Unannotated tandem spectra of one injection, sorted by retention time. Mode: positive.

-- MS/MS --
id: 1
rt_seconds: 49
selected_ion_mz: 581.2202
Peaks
116.9675[9]
134.9782[3]
195.0357[100]
253.0964[4]
295.1102[17]
297.1224[6]
477.2367[4]
493.2215[3]
563.0592[6]
563.0860[3]

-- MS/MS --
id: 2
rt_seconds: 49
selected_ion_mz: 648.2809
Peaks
59.0655[5]
195.0327[2]
587.0837[1]
588.0684[1]
648.2802[100]

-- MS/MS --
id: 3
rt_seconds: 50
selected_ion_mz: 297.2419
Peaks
119.0837[15]
191.1838[28]
214.9500[30]
236.9731[16]
237.1262[21]
253.1696[22]
261.2220[33]
279.2290[100]
281.0511[23]
297.2388[85]

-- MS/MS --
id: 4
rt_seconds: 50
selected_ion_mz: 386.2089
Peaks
55.0599[2]
83.0514[10]
175.0157[9]
227.0467[6]
257.0558[7]
313.1199[100]
369.1797[100]

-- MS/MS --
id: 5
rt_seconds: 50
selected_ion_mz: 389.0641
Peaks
116.9681[37]
134.9790[4]
152.9889[2]
195.0360[100]
371.0526[14]
389.0627[6]

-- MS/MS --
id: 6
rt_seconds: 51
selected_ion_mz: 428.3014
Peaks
59.0617[55]
59.0763[24]
60.0655[24]
60.0827[26]
165.0920[20]
195.0337[22]
285.1311[52]
313.1172[21]
411.2675[16]
428.3011[100]

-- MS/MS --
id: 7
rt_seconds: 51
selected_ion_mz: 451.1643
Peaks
175.0156[7]
275.0653[4]
321.0309[2]
331.1296[24]
377.0952[10]
387.1942[14]
390.9741[3]
395.1029[26]
433.1527[12]
451.1641[100]

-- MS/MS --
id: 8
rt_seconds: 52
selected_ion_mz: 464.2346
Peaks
59.0614[4]
165.0356[8]
195.0336[5]
297.1278[12]
353.1886[29]
383.9615[24]
391.1470[12]
445.9305[3]
447.2052[100]
447.2388[5]

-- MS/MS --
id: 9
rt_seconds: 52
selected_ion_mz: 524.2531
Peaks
331.1301[15]
377.0900[6]
387.1921[9]
395.1022[17]
433.1539[9]
451.1642[100]
507.2286[5]
524.2539[8]

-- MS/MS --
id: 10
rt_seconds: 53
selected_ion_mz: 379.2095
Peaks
57.0745[8]
143.1114[8]
149.0217[100]
214.9611[13]
249.0808[15]
256.9748[19]
258.9413[15]
275.0135[8]
285.9701[8]
343.2690[13]

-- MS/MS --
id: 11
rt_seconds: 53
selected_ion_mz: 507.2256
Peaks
175.0169[4]
195.0377[9]
331.1265[11]
331.1443[8]
377.0930[3]
387.1952[29]
387.2320[14]
395.1078[62]
433.1474[13]
451.1624[100]

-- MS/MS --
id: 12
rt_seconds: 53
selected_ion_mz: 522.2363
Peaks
260.9952[12]
337.0271[20]
393.0854[50]
449.1472[100]

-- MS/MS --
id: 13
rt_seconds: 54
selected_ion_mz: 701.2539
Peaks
116.9687[7]
195.0354[62]
451.1644[10]
645.1930[11]
701.2535[100]

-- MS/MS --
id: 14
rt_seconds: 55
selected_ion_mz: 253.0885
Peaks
59.0641[37]
88.9391[2]
114.9536[4]
116.9685[68]
134.9798[5]
195.0353[100]
253.0872[11]

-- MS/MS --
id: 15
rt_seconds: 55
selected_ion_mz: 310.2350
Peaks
113.0720[4]
195.0299[6]
246.0932[12]
269.1480[3]
293.1768[4]
310.2350[100]

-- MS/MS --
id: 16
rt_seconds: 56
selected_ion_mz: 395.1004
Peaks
165.0250[16]
175.0151[33]
201.0440[92]
232.9793[27]
275.0683[19]
294.0056[19]
331.1289[32]
334.9235[14]
377.0973[65]
395.1035[100]

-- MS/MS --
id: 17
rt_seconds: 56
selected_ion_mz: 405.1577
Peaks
116.9669[3]
119.0310[2]
175.0164[28]
195.0364[26]
211.0321[5]
227.0476[4]
231.0726[4]
293.0321[26]
349.0971[100]
405.1622[42]

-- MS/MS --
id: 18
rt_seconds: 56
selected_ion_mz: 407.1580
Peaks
57.0747[2]
83.0513[10]
175.0152[39]
195.0337[27]
295.0327[63]
351.0884[72]
351.1163[20]
407.1523[100]

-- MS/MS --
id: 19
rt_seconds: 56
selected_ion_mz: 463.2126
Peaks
59.0626[16]
59.0695[5]
59.0743[4]
195.0330[7]
381.1095[10]
446.1055[11]
463.2145[100]

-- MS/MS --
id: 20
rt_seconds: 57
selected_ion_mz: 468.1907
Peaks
135.0195[4]
175.0157[6]
184.0700[6]
321.0309[4]
331.1375[14]
339.0436[7]
377.0906[10]
395.0995[41]
395.1212[10]
451.1650[100]

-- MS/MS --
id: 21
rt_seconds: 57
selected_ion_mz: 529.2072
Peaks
409.1797[25]
469.0491[3]
473.1453[100]
529.2033[32]

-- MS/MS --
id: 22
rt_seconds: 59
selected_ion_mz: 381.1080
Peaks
118.9828[100]

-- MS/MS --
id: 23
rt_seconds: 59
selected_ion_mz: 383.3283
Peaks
59.0604[12]
107.0472[2]
233.0075[7]
323.2005[6]
365.3472[3]
383.3294[100]

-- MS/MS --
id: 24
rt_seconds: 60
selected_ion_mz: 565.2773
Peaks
116.9682[5]
195.0356[32]
268.9488[4]
310.9994[5]
329.0085[13]
353.0437[3]
371.0541[100]
565.2834[17]

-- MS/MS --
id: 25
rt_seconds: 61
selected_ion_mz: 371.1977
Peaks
116.9680[67]
175.0158[18]
184.8535[10]
195.0360[100]
293.0049[8]
294.9992[8]
310.9973[14]
315.1349[25]
329.0075[38]
371.1985[30]

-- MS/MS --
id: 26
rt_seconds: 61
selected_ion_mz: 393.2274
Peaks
149.0224[39]
195.0357[6]
302.1839[3]
302.1921[4]
337.0173[12]
347.2278[3]
352.0362[6]
375.2391[3]
376.2588[100]
393.2289[15]

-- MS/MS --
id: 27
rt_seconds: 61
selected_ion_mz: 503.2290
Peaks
59.0763[1]
116.9678[8]
149.0329[10]
165.0249[5]
195.0320[14]
383.9788[15]
503.2277[100]

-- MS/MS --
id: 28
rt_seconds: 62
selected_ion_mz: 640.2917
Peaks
104.1087[14]
282.0416[7]
296.0575[14]
341.1793[30]
461.1804[9]
477.1709[22]
477.1797[26]
521.1967[25]
524.2423[85]
580.2697[100]

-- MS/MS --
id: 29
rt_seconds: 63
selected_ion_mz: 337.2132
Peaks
59.0598[3]
59.0631[6]
198.9379[5]
216.9509[8]
277.0277[9]
279.0928[14]
319.2613[15]
337.2113[100]

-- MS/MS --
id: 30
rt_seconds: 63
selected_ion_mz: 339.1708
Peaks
98.9742[24]
147.1157[7]
227.0438[52]
256.9633[100]
274.9706[10]
279.0117[16]
283.1086[60]
283.1295[10]
321.2113[7]
339.1691[37]

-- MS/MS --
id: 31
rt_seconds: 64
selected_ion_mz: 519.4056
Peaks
104.1080[24]
124.9989[5]
184.0724[100]
185.0741[27]
336.2570[8]
501.3152[50]
501.3919[6]
517.6677[6]
517.6966[7]
519.4055[7]

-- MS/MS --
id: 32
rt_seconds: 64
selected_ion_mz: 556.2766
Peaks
104.1083[4]
317.1772[11]
497.2099[24]
500.2342[6]
556.2756[100]

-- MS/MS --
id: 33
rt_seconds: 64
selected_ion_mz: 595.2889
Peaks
59.0635[6]
223.0508[11]
289.0663[3]
365.0381[14]
401.1937[57]
490.9312[16]
595.2952[100]

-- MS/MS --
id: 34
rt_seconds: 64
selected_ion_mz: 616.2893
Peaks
104.1086[38]
294.0727[8]
317.1758[12]
453.1669[14]
500.2346[7]
556.2732[81]
556.2934[16]
575.2584[21]
616.2840[100]

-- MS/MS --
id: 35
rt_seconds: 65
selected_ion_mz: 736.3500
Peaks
184.0701[8]
494.3156[8]
524.3293[4]
542.3221[100]
736.3458[15]

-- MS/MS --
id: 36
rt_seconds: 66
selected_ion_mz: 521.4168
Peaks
59.0670[18]
195.0326[37]
439.1992[12]
504.2541[100]

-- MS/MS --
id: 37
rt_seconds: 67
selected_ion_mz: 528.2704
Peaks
232.9816[10]
387.2551[44]
387.2778[12]
528.2745[100]

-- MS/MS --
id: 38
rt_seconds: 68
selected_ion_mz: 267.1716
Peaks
80.9753[7]
98.9856[100]
155.0464[21]
211.1060[10]
211.1161[5]
267.1725[21]

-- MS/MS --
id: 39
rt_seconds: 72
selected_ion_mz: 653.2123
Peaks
59.0646[15]
531.2491[17]
653.2124[100]

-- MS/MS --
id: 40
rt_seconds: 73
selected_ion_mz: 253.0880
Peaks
59.0637[44]
88.9381[4]
114.9559[4]
116.9685[84]
134.9790[5]
152.9896[3]
195.0360[100]
253.0869[12]

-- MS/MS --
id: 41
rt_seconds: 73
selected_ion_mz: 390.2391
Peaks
57.0734[5]
88.9389[3]
116.9681[48]
117.9719[18]
134.9756[5]
195.0352[94]
196.0389[100]
306.1809[13]
372.0571[38]
390.2375[55]

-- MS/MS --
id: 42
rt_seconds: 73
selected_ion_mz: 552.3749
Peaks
104.1075[8]
184.0727[22]
451.1571[8]
476.3093[4]
476.3312[3]
494.3233[100]

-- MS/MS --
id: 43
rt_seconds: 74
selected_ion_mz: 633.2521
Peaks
211.1242[1]
255.1159[1]
283.1075[3]
299.1000[1]
299.1365[21]
301.1164[3]
427.1414[3]
429.1589[8]
633.2540[100]

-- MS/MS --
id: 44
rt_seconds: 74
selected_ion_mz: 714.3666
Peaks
184.0737[18]
502.3297[3]
520.3389[100]
714.3668[16]

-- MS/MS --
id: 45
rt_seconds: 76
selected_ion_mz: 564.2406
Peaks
104.1051[2]
136.9348[3]
184.0730[4]
367.1843[14]
367.2218[3]
503.1839[100]
523.3261[5]
534.2736[17]
564.2380[15]

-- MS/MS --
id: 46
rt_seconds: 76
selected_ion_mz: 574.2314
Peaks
83.0501[2]
117.0078[1]
135.0213[6]
147.0199[2]
176.0084[8]
186.0820[2]
204.0448[13]
353.1833[3]
368.0644[21]
574.2324[100]

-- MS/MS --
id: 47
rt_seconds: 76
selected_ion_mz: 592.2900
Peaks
104.1109[9]
176.0101[12]
368.0630[12]
429.1673[6]
532.2664[14]
533.2474[28]
562.3105[32]
575.2416[36]
575.2506[29]
592.2860[100]

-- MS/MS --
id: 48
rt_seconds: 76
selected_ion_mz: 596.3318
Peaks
86.0979[1]
104.1112[1]
125.0001[3]
184.0730[48]
565.8126[2]
596.3334[100]

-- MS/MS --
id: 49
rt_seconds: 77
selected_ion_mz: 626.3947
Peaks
104.1081[5]
184.0733[9]
523.2203[3]
550.3317[8]
558.2784[3]
566.3171[3]
568.3376[100]
626.3932[12]

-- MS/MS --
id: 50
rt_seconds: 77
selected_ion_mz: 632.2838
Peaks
59.0627[3]
632.2881[100]

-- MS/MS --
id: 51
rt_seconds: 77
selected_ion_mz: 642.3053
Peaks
104.1081[4]
282.0406[3]
296.0627[3]
343.1936[17]
463.1906[5]
479.1906[4]
523.2205[3]
526.2605[13]
582.2858[31]
642.3073[100]

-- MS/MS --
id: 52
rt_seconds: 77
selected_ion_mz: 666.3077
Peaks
184.0743[6]
367.1822[4]
367.1974[19]
503.1757[4]
503.1918[4]
547.2122[14]
550.2565[6]
606.2481[5]
606.2908[34]
666.3075[100]

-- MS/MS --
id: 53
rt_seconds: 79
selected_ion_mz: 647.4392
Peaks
60.0881[1]
104.1084[22]
217.0192[2]
514.1823[2]
550.3116[2]
563.3111[2]
629.2698[1]
645.3818[1]
647.4391[100]

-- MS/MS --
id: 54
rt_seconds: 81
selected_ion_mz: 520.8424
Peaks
86.0981[6]
104.1084[22]
125.0005[10]
166.0632[3]
184.0735[100]
258.1094[3]
337.2743[4]
443.2550[2]
502.3274[35]
518.6920[5]

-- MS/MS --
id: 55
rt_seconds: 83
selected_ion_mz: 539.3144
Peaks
104.1091[12]
184.0738[4]
319.1955[6]
337.2721[4]
371.0634[3]
455.1870[12]
502.3300[19]
509.7769[6]
537.6035[4]
539.3134[100]

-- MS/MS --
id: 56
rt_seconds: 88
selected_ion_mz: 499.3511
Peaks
125.0028[6]
184.0746[32]
185.0763[20]
186.0768[34]
187.0780[3]
187.0935[2]
345.9413[2]
366.0146[2]
481.3361[3]
499.3495[100]

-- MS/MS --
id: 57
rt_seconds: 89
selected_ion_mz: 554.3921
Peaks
184.0735[48]
478.3348[3]
496.3395[100]
554.3926[12]

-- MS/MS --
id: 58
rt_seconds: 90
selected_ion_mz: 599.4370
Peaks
104.1074[23]
184.0732[10]
184.0927[3]
483.2497[3]
515.3191[14]
515.3518[3]
525.3170[3]
569.3012[3]
581.3411[5]
599.4370[100]

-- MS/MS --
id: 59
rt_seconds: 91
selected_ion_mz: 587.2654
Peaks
116.9684[2]
184.0806[9]
195.0349[35]
217.0192[6]
393.0276[14]
542.2080[71]
542.2318[11]
569.2249[22]
587.2613[100]

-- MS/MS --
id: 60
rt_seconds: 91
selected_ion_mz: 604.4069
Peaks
104.1081[2]
184.0734[13]
507.3274[2]
528.3447[7]
546.3545[100]
604.4064[10]

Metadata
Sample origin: Homo sapiens
Sample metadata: method: QTOF positive mode; material: plasma
Data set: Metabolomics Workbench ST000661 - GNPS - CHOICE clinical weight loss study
